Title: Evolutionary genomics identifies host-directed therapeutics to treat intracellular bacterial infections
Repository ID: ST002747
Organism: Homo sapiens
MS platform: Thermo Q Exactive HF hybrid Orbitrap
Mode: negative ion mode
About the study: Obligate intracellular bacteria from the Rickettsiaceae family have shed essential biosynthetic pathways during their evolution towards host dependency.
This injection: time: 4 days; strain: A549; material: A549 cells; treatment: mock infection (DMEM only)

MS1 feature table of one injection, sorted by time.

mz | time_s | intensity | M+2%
1453.032 | 280 | 3.8e5 | -
721.483 | 280 | 3.3e5 | -
1467.046 | 280 | 5.3e5 | -
1492.059 | 281 | 8.3e5 | 33
1563.048 | 281 | 7.5e5 | -
1479.047 | 281 | 5.8e5 | -
854.291 | 281 | 5.3e5 | -
508.375 | 281 | 2.0e5 | -
685.528 | 281 | 2.0e5 | -
746.518 | 281 | 1.3e6 | -
688.493 | 281 | 1.0e6 | -
1589.063 | 281 | 9.9e5 | -
849.567 | 281 | 7.0e5 | -
761.534 | 281 | 6.0e5 | -
1518.074 | 281 | 3.0e5 | -
859.064 | 281 | 2.4e5 | -
859.984 | 282 | 3.3e5 | -
734.463 | 282 | 3.1e5 | -
404.284 | 282 | 3.2e5 | -
301.792 | 282 | 1.3e6 | -
760.492 | 282 | 9.1e5 | -
552.464 | 282 | 4.7e5 | -
292.192 | 282 | 3.2e5 | -
855.295 | 282 | 2.3e5 | -
639.522 | 282 | 2.2e5 | -
730.551 | 283 | 5.8e5 | -
566.479 | 283 | 5.8e5 | -
439.379 | 283 | 2.6e5 | -
297.153 | 283 | 2.2e5 | -
744.520 | 283 | 3.5e5 | -
886.031 | 283 | 3.4e5 | -
437.291 | 283 | 3.0e5 | -
885.091 | 283 | 2.1e5 | -
484.306 | 284 | 7.4e5 | -
1575.102 | 284 | 3.7e5 | -
887.506 | 284 | 2.7e5 | -
884.538 | 284 | 2.2e5 | -
673.528 | 284 | 3.8e5 | -
256.083 | 284 | 2.5e5 | -
660.462 | 285 | 1.1e6 | -
728.289 | 285 | 7.1e5 | -
742.305 | 285 | 6.8e5 | -
625.505 | 285 | 2.1e5 | -
734.498 | 285 | 6.5e5 | -
280.236 | 285 | 2.0e5 | -
1518.075 | 286 | 9.1e5 | 52
1565.066 | 286 | 5.7e5 | 47
783.376 | 286 | 3.1e5 | -
785.351 | 286 | 2.4e5 | -
714.507 | 286 | 1.1e6 | -
710.478 | 286 | 1.0e6 | -
768.357 | 286 | 8.8e5 | -
1504.060 | 286 | 6.5e5 | -
765.357 | 286 | 2.7e5 | -
451.310 | 286 | 2.1e5 | -
712.295 | 287 | 1.0e6 | -
697.482 | 287 | 3.8e5 | -
766.341 | 287 | 3.6e5 | -
870.553 | 287 | 3.2e5 | -
754.339 | 287 | 2.9e5 | -
269.212 | 287 | 2.9e5 | -
726.310 | 287 | 1.0e6 | -
787.552 | 287 | 1.0e6 | -
1490.043 | 287 | 1.0e6 | 41
782.374 | 287 | 7.2e5 | -
1591.080 | 287 | 5.3e5 | -
445.354 | 287 | 4.5e5 | -
709.294 | 287 | 3.6e5 | -
378.276 | 287 | 3.3e5 | -
664.273 | 287 | 4.7e5 | -
780.357 | 287 | 3.9e5 | -
505.354 | 287 | 2.3e5 | -
736.515 | 288 | 4.8e5 | -
673.476 | 288 | 4.0e5 | -
751.532 | 288 | 3.2e5 | -
612.394 | 288 | 2.3e5 | -
1558.022 | 288 | 4.7e5 | -
784.352 | 288 | 4.0e5 | -
782.498 | 288 | 3.5e5 | -
439.379 | 288 | 2.6e5 | -
1522.035 | 289 | 7.8e5 | 38
672.416 | 289 | 4.2e5 | -
819.539 | 289 | 3.1e5 | -
221.395 | 290 | 1.4e6 | -
301.788 | 290 | 1.3e6 | -
221.639 | 290 | 9.4e5 | -
886.026 | 290 | 6.9e5 | -
967.554 | 290 | 3.7e5 | -
798.367 | 290 | 3.3e5 | -
698.486 | 290 | 2.5e5 | -
221.646 | 290 | 6.7e5 | -
387.275 | 290 | 3.5e5 | -
505.397 | 290 | 3.4e5 | -
721.504 | 290 | 3.1e5 | -
313.079 | 290 | 2.9e5 | -
239.059 | 290 | 5.0e5 | -
886.061 | 290 | 4.1e5 | -
566.479 | 290 | 3.7e5 | -
886.002 | 290 | 3.4e5 | -
639.521 | 290 | 2.6e5 | -
223.028 | 291 | 5.8e5 | -
378.276 | 291 | 3.6e5 | -
437.291 | 291 | 3.1e5 | -
658.400 | 291 | 2.2e5 | -
761.582 | 291 | 5.9e5 | -
708.520 | 291 | 3.3e5 | -
883.538 | 291 | 3.1e5 | -
1519.073 | 291 | 2.8e5 | -
732.484 | 292 | 2.7e5 | -
267.233 | 292 | 2.7e5 | -
269.249 | 292 | 2.4e5 | -
653.537 | 292 | 4.3e5 | -
722.535 | 292 | 3.9e5 | -
233.154 | 292 | 2.6e5 | -
419.320 | 292 | 2.5e5 | -
1492.047 | 292 | 2.5e5 | -
301.792 | 293 | 1.1e6 | -
764.362 | 293 | 6.0e5 | -
813.540 | 293 | 5.0e5 | -
754.297 | 293 | 4.0e5 | -
1541.066 | 293 | 3.2e5 | -
256.083 | 293 | 2.6e5 | -
297.153 | 293 | 2.2e5 | -
507.376 | 293 | 9.3e5 | -
596.472 | 293 | 7.7e5 | -
1504.062 | 293 | 2.4e5 | -
574.415 | 293 | 2.4e5 | -
1559.052 | 293 | 2.3e5 | -
301.786 | 294 | 7.0e5 | -
434.309 | 294 | 5.5e5 | -
674.334 | 294 | 4.8e5 | -
1478.051 | 294 | 2.5e5 | -
505.353 | 294 | 2.3e5 | -
446.357 | 294 | 2.0e5 | -
1566.070 | 294 | 2.0e5 | -
847.446 | 294 | 1.9e5 | -
1509.039 | 294 | 6.7e5 | -
1548.050 | 294 | 5.7e5 | -
1535.052 | 294 | 3.0e5 | -
1572.048 | 294 | 2.7e5 | -
754.341 | 294 | 2.6e5 | -
659.467 | 294 | 2.5e5 | -
287.995 | 294 | 2.0e5 | -
770.336 | 294 | 5.8e5 | -
740.326 | 294 | 3.3e5 | -
860.540 | 294 | 2.2e5 | -
612.394 | 294 | 2.1e5 | -
418.326 | 294 | 1.9e5 | -
816.569 | 295 | 1.3e6 | -
1522.036 | 295 | 7.1e5 | 50
718.482 | 295 | 2.1e5 | -
488.360 | 295 | 1.9e5 | -
756.321 | 295 | 4.3e5 | -
782.497 | 295 | 4.2e5 | -
673.480 | 295 | 2.0e5 | -
1516.058 | 296 | 7.6e5 | -
851.566 | 296 | 4.0e5 | -
338.197 | 296 | 2.5e5 | -
681.567 | 296 | 2.4e5 | -
654.540 | 296 | 2.3e5 | -
1505.069 | 296 | 1.8e5 | -
797.543 | 296 | 9.0e5 | -
1550.056 | 296 | 3.1e5 | -
1082.684 | 297 | 1.1e6 | 28
813.567 | 297 | 8.3e5 | -
301.796 | 297 | 6.4e5 | -
746.536 | 297 | 4.2e5 | -
1068.669 | 297 | 4.0e5 | -
732.519 | 297 | 3.8e5 | -
735.539 | 297 | 3.3e5 | -
652.525 | 297 | 2.0e5 | -
854.291 | 298 | 4.0e5 | -
1543.078 | 298 | 2.8e5 | -
622.488 | 298 | 2.0e5 | -
712.294 | 298 | 2.5e5 | -
726.310 | 298 | 2.8e5 | -
698.485 | 298 | 2.1e5 | -
269.249 | 298 | 2.0e5 | -
459.327 | 298 | 1.9e5 | -
748.552 | 299 | 5.6e5 | -
808.513 | 299 | 4.5e5 | -
680.488 | 299 | 2.9e5 | -
794.535 | 299 | 2.0e5 | -
744.496 | 299 | 4.4e5 | -
694.506 | 299 | 4.2e5 | -
1542.073 | 299 | 3.8e5 | -
764.540 | 299 | 3.5e5 | -
1576.071 | 299 | 2.1e5 | -
714.501 | 300 | 5.5e5 | -
759.532 | 300 | 3.1e5 | -
508.350 | 300 | 2.7e5 | -
851.582 | 300 | 5.7e5 | -
778.553 | 300 | 5.5e5 | -
817.571 | 300 | 2.9e5 | -
744.236 | 300 | 2.5e5 | -
631.471 | 301 | 1.9e5 | -
1489.096 | 301 | 7.8e5 | 67
798.530 | 301 | 7.6e5 | -
1463.080 | 301 | 5.1e5 | -
1479.112 | 301 | 2.7e5 | -
